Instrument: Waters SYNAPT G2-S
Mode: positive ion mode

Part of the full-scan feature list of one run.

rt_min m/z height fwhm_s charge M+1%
0.14 167.917 9.3e2 11 - -
0.14 365.133 5.7e2 8 - -
0.16 191.105 3.9e2 10 - -
0.17 302.080 3.7e2 5 - -
0.17 213.112 3.7e2 6 - -
0.21 178.108 2.1e3 10 - -
0.21 181.145 2.0e3 13 - -
0.21 208.155 1.1e3 10 - -
0.21 187.097 6.1e2 8 - -
0.21 124.050 6.1e2 7 - -
0.21 194.104 5.7e2 7 - -
0.21 111.055 4.6e2 8 - -
0.21 211.063 3.8e2 8 - -
0.23 162.102 1.4e3 10 - -
0.23 166.134 1.4e3 10 - -
0.23 189.113 1.2e3 11 - -
0.23 206.139 9.8e2 11 - -
0.23 128.118 8.9e2 10 - -
0.23 176.117 8.0e2 10 - -
0.23 169.108 7.0e2 12 - -
0.23 99.092 6.6e2 9 - -
0.23 245.150 6.3e2 6 - -
0.23 146.071 4.8e2 7 - -
0.23 150.064 4.6e2 8 - -
0.23 198.172 4.6e2 8 - -
0.23 130.097 4.5e2 5 - -
0.23 245.137 3.6e2 8 - -
0.23 195.087 3.4e2 9 - -
0.24 183.160 1.3e3 13 - -
0.24 207.159 7.9e2 7 - -
0.24 201.112 4.2e2 8 - -
0.24 197.176 3.9e2 9 - -
0.26 152.118 3.2e3 13 - -
0.26 140.118 2.3e3 12 - -
0.26 167.129 1.9e3 14 - -
0.26 196.155 1.6e3 9 - -
0.26 154.116 1.4e3 10 - -
0.26 191.129 1.2e3 10 - -
0.26 218.139 1.1e3 9 - -
0.26 216.124 7.7e2 11 - -
0.26 231.135 7.0e2 11 - -
0.26 234.169 6.3e2 6 - -
0.26 157.144 5.6e2 6 - -
0.26 82.065 4.6e2 6 - -
0.26 150.088 4.5e2 4 - -
0.28 114.102 4.8e3 13 - -
0.28 190.108 1.7e3 10 - -
0.28 164.118 1.6e3 13 - -
0.28 176.093 1.2e3 8 - -
0.28 152.081 7.1e2 7 - -
0.28 225.182 5.7e2 7 - -
0.28 219.159 4.5e2 5 - -
0.29 177.113 2.6e3 12 - -
0.29 139.098 1.7e3 10 - -
0.29 161.082 1.5e3 10 - -
0.29 241.952 8.6e2 6 - -
0.29 156.149 7.2e2 9 - -
0.29 196.119 6.2e2 11 - -
0.29 350.889 5.5e2 5 - -
0.29 147.092 4.7e2 9 - -
0.29 136.074 4.3e2 9 - -
0.31 104.009 8.4e3 10 - -
0.31 106.004 7.2e3 8 - -
0.31 181.986 4.5e3 7 - -
0.31 147.031 3.4e3 9 - -
0.31 168.954 1.6e3 7 - -
0.31 209.981 1.4e3 8 - -
0.31 132.003 1.3e3 9 - -
0.31 169.145 1.3e3 10 - -
0.31 195.160 1.1e3 10 - -
0.31 270.917 9.6e2 7 - -
0.31 88.014 7.6e2 6 - -
0.31 168.113 7.0e2 11 - -
0.31 133.075 6.1e2 9 - -
0.33 214.917 9.2e3 7 - -
0.33 158.096 7.1e3 6 - -
0.33 307.095 6.1e3 7 1 21
0.33 84.960 5.8e3 9 - -
0.33 140.959 4.1e3 8 - -
0.33 399.121 3.9e3 7 - -
0.33 194.935 3.7e3 8 - -
0.33 550.341 2.9e3 7 - -
0.33 489.289 2.8e3 8 - -
0.33 192.940 2.8e3 8 - -
0.33 533.315 2.4e3 6 - -
0.33 638.393 2.0e3 7 - -
0.33 145.035 2.0e3 11 - -
0.33 467.245 1.8e3 9 - -
0.33 208.912 1.8e3 6 - -
0.33 244.917 1.7e3 7 - -
0.33 427.116 1.7e3 9 - -
0.33 170.927 1.5e3 6 - -
0.33 423.218 1.4e3 7 - -
0.33 198.939 1.4e3 6 - -
0.33 103.956 1.4e3 11 - -
0.33 282.904 1.3e3 7 - -
0.33 226.872 1.3e3 6 - -
0.33 146.998 1.3e3 6 - -
0.33 133.086 1.1e3 8 - -
0.33 149.013 1.1e3 6 - -
0.33 154.097 1.0e3 15 - -
0.36 230.889 8.6e3 6 - -
0.36 229.141 5.8e3 8 1 17
0.36 246.861 4.1e3 6 - -
0.36 473.263 3.3e3 6 - -
0.36 186.899 3.1e3 6 - -
0.36 445.262 2.7e3 6 - -
0.36 594.367 2.6e3 8 - -
0.36 506.314 2.6e3 6 - -
0.36 156.889 2.4e3 6 - -
0.36 577.339 1.8e3 7 - -
0.36 383.127 1.8e3 10 - -
0.36 229.892 1.8e3 6 - -
0.36 139.988 1.7e3 11 - -
0.36 262.861 1.7e3 8 - -
0.36 240.883 1.6e3 6 - -
0.36 401.237 1.6e3 6 - -
0.36 172.862 1.4e3 5 - -
0.36 555.296 1.4e3 10 - -
0.36 245.865 1.4e3 9 - -
0.36 220.934 1.3e3 7 - -
0.36 462.290 1.2e3 5 - -
0.36 121.028 1.2e3 16 - -
0.36 210.908 1.1e3 6 - -
0.36 252.907 1.1e3 9 - -
0.36 185.138 9.6e2 7 - -
0.36 621.367 9.1e2 6 - -
0.36 599.324 9.0e2 7 - -
0.36 275.108 8.1e2 6 - -
0.38 219.112 1.7e5 7 1 14
0.38 265.154 1.6e5 7 1 16
0.38 453.342 2.5e4 6 1 29
0.38 106.029 2.1e4 7 1 6
0.38 288.289 2.0e4 7 1 17
0.38 124.039 1.6e4 7 - -
0.38 415.210 1.3e4 7 1 34
0.38 316.320 1.1e4 7 1 22
0.38 143.107 9.4e3 6 1 13
0.38 244.263 9.3e3 7 1 19
0.38 119.086 6.2e3 7 - -
0.38 115.075 4.9e3 7 - -
0.38 272.294 4.8e3 7 1 26
0.38 721.505 4.8e3 7 1 65
0.38 97.969 4.5e3 9 - -
0.38 227.175 4.4e3 7 - -
0.38 323.224 4.4e3 8 - -
0.38 295.194 4.2e3 7 - -
0.38 340.258 4.2e3 7 - -
0.38 78.034 3.6e3 7 - -
0.38 105.045 3.5e3 7 - -
0.38 98.961 3.4e3 10 - -
0.38 380.223 3.3e3 4 - -
0.38 284.294 3.2e3 9 - -
0.38 679.508 3.0e3 7 1 43
0.38 167.993 2.9e3 7 - -
0.38 201.102 2.9e3 7 - -
0.38 395.205 2.8e3 10 - -
0.38 316.929 2.8e3 6 - -
0.38 308.294 2.5e3 5 - -
0.38 566.425 2.4e3 6 - -
0.38 489.208 2.2e3 9 - -
0.38 460.269 2.1e3 7 - -
0.38 318.926 2.0e3 5 - -
0.38 511.271 2.0e3 9 - -
0.38 327.076 1.8e3 9 - -
0.38 370.269 1.7e3 7 - -
0.38 141.959 1.6e3 9 - -
0.38 100.957 1.5e3 10 - -
0.38 69.070 1.5e3 7 - -
0.38 818.356 1.4e3 6 - -
0.38 117.102 1.4e3 6 - -
0.38 825.481 1.4e3 5 - -
0.38 443.267 1.4e3 7 - -
0.38 590.424 1.3e3 7 - -
0.38 351.190 1.3e3 7 - -
0.38 179.063 1.3e3 12 - -
0.38 250.177 1.3e3 10 - -
0.38 124.965 1.2e3 11 - -
0.38 336.325 1.1e3 6 - -
0.38 495.296 1.1e3 6 - -
0.38 678.476 1.1e3 9 - -
0.38 271.095 1.1e3 11 - -
0.38 371.226 1.0e3 8 - -
0.38 417.254 1.0e3 6 - -
0.38 717.464 1.0e3 4 - -
0.38 335.166 1.0e3 5 - -
0.38 119.060 1.0e3 8 - -
0.38 105.070 9.5e2 8 - -
0.38 131.085 9.0e2 11 - -
0.38 175.148 8.2e2 5 - -
0.38 131.930 7.8e2 12 - -
0.38 151.012 7.6e2 6 - -
0.38 141.102 7.2e2 5 - -
0.38 519.141 6.0e2 22 - -
0.40 287.136 8.4e4 7 1 15
0.40 338.341 7.9e4 8 1 24
0.40 475.324 2.5e4 8 1 29
0.40 453.166 2.0e4 8 1 31
0.40 437.192 1.7e4 8 1 25
0.40 822.478 1.4e4 13 1 56
